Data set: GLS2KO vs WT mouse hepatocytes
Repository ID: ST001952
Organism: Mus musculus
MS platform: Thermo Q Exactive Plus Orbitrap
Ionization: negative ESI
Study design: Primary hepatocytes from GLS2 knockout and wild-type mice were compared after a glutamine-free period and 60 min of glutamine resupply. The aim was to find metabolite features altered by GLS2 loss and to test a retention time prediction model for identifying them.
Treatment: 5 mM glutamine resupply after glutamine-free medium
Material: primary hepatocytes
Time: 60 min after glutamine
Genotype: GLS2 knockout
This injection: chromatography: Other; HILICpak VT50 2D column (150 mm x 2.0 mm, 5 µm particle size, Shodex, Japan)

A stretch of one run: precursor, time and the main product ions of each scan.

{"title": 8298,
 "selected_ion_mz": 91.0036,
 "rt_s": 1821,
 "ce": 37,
 "mass": [56.1584, 68.4105, 71.1049],
 "relInt": [15, 14, 100]}

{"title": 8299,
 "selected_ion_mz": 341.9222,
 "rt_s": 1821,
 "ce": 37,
 "mass": [52.5193, 64.8299, 70.9602, 87.3201, 97.3827, 126.9052, 162.4129, 291.8499],
 "relInt": [5, 4, 41, 5, 9, 100, 6, 5]}

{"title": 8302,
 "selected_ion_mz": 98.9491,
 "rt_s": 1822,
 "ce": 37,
 "mass": [82.9542, 98.9491],
 "relInt": [4, 100]}

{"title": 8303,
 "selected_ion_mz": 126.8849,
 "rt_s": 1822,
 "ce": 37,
 "mass": [126.9051],
 "relInt": [100]}

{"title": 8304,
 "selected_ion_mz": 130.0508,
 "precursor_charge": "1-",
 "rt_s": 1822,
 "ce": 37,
 "mass": [51.7193, 53.4029, 59.1780, 82.0952, 87.4551, 95.1441, 107.6141],
 "relInt": [85, 76, 87, 93, 79, 100, 97]}

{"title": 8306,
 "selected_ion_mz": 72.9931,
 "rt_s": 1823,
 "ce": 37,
 "mass": [66.1229, 72.9931],
 "relInt": [22, 100]}

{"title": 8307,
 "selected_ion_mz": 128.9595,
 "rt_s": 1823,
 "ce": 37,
 "mass": [55.0427, 62.0931, 71.2195, 77.3202, 94.7245, 102.0237],
 "relInt": [15, 17, 100, 15, 17, 18]}

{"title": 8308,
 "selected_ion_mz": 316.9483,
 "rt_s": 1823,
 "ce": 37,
 "mass": [51.0610, 112.9858, 126.9052, 215.8507, 253.7174],
 "relInt": [3, 25, 100, 4, 3]}

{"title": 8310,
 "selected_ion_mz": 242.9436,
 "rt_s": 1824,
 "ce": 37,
 "mass": [66.9365, 103.0595, 113.0358, 118.9663, 146.9612, 150.8144, 174.9562],
 "relInt": [2, 2, 3, 19, 44, 3, 100]}

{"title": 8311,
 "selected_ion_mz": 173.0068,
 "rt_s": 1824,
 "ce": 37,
 "mass": [65.0763, 75.0088, 154.9474, 162.8767],
 "relInt": [2, 100, 30, 3]}

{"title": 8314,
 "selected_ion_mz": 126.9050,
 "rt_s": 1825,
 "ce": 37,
 "mass": [126.9051],
 "relInt": [100]}

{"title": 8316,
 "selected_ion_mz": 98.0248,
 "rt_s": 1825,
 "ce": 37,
 "mass": [56.8816, 59.6021, 98.0249],
 "relInt": [67, 58, 100]}

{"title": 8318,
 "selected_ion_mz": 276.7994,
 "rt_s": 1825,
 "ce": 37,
 "mass": [126.9051, 276.7995],
 "relInt": [100, 87]}

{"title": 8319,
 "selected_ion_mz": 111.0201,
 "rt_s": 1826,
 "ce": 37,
 "mass": [51.9841, 64.4524, 72.3437, 76.2261, 103.3518, 111.0204],
 "relInt": [46, 47, 60, 51, 50, 100]}

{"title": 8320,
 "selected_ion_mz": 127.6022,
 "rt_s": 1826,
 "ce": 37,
 "mass": [51.2065, 53.3622, 58.2400, 85.6187],
 "relInt": [98, 90, 100, 89]}

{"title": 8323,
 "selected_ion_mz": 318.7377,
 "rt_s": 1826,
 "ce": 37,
 "mass": [72.3587, 99.4601, 126.9051, 159.9209, 318.7379],
 "relInt": [2, 1, 27, 1, 100]}

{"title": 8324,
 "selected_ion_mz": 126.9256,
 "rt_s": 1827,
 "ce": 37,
 "mass": [126.9051],
 "relInt": [100]}

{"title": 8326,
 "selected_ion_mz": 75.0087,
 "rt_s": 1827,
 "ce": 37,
 "mass": [72.9931, 75.0087],
 "relInt": [7, 100]}

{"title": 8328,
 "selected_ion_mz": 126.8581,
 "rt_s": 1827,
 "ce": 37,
 "mass": [126.9051, 127.0493],
 "relInt": [100, 1]}

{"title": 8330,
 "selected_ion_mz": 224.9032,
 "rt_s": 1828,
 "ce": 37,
 "mass": [126.9051, 224.9036],
 "relInt": [100, 4]}

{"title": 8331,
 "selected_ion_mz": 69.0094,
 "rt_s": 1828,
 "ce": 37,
 "mass": [51.0180, 52.6521, 58.7119, 66.1989, 69.0094],
 "relInt": [3, 3, 3, 3, 100]}

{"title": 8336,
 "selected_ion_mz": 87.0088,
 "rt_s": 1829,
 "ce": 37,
 "mass": [71.0817, 71.5936, 72.8421, 75.3151, 76.0424],
 "relInt": [92, 100, 96, 82, 90]}

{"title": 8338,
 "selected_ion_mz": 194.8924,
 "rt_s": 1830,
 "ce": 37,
 "mass": [126.9051, 194.8930],
 "relInt": [100, 4]}

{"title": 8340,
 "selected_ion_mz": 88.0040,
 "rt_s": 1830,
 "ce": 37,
 "mass": [51.5107, 61.7268, 61.9214],
 "relInt": [95, 100, 100]}

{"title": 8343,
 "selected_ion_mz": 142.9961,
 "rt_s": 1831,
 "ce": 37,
 "mass": [57.8706, 66.6694, 72.3537, 72.6108, 75.0087, 107.3529, 127.5182],
 "relInt": [4, 5, 6, 5, 100, 5, 5]}

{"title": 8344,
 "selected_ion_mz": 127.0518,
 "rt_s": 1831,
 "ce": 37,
 "mass": [126.9051],
 "relInt": [100]}

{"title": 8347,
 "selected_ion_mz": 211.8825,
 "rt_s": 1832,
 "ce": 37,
 "mass": [55.0361, 61.9881, 126.9052, 175.8291, 211.8824],
 "relInt": [3, 4, 100, 3, 11]}

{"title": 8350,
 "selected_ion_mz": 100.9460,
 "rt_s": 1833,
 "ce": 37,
 "mass": [84.9512, 100.9462],
 "relInt": [5, 100]}

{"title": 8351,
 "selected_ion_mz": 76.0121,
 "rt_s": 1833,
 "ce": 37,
 "mass": [56.8159, 57.9949, 63.8533, 76.0120],
 "relInt": [8, 7, 7, 100]}

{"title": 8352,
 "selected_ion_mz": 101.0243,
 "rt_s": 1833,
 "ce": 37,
 "mass": [82.0523, 84.9511],
 "relInt": [11, 100]}

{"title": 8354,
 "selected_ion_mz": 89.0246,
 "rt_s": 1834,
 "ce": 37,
 "mass": [53.6461, 56.9831, 61.7939, 71.0239, 89.0246],
 "relInt": [3, 3, 3, 20, 100]}

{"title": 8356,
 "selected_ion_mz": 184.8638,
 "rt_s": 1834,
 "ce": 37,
 "mass": [110.8885, 125.0623, 126.9052, 184.8642],
 "relInt": [7, 7, 100, 34]}

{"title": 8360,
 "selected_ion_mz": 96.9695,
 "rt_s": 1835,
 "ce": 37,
 "mass": [57.6308, 60.1653, 78.9591, 96.9696],
 "relInt": [5, 5, 100, 7]}

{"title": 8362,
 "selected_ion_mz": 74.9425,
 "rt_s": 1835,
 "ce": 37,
 "mass": [72.9931],
 "relInt": [100]}

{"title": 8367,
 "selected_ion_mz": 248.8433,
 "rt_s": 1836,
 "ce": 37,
 "mass": [98.9491, 112.9857, 126.9050, 248.8434],
 "relInt": [100, 26, 18, 15]}

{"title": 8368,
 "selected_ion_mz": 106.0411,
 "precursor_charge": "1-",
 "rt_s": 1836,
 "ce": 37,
 "mass": [54.8805, 65.4512, 75.2024, 86.6167, 90.0098, 95.1000],
 "relInt": [26, 25, 25, 30, 100, 32]}

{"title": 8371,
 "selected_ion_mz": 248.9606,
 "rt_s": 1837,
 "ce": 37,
 "mass": [98.9490, 112.9855, 126.9050],
 "relInt": [100, 25, 14]}

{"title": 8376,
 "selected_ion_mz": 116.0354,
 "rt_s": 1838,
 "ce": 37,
 "mass": [54.0169, 54.8070, 79.5049, 89.0145],
 "relInt": [11, 10, 11, 100]}

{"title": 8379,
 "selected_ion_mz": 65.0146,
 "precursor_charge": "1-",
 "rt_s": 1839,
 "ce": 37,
 "mass": [61.1440, 65.0145],
 "relInt": [2, 100]}

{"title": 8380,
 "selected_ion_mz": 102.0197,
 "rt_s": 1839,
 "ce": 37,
 "mass": [64.0064, 69.9579, 81.5029, 97.6583],
 "relInt": [85, 95, 100, 95]}
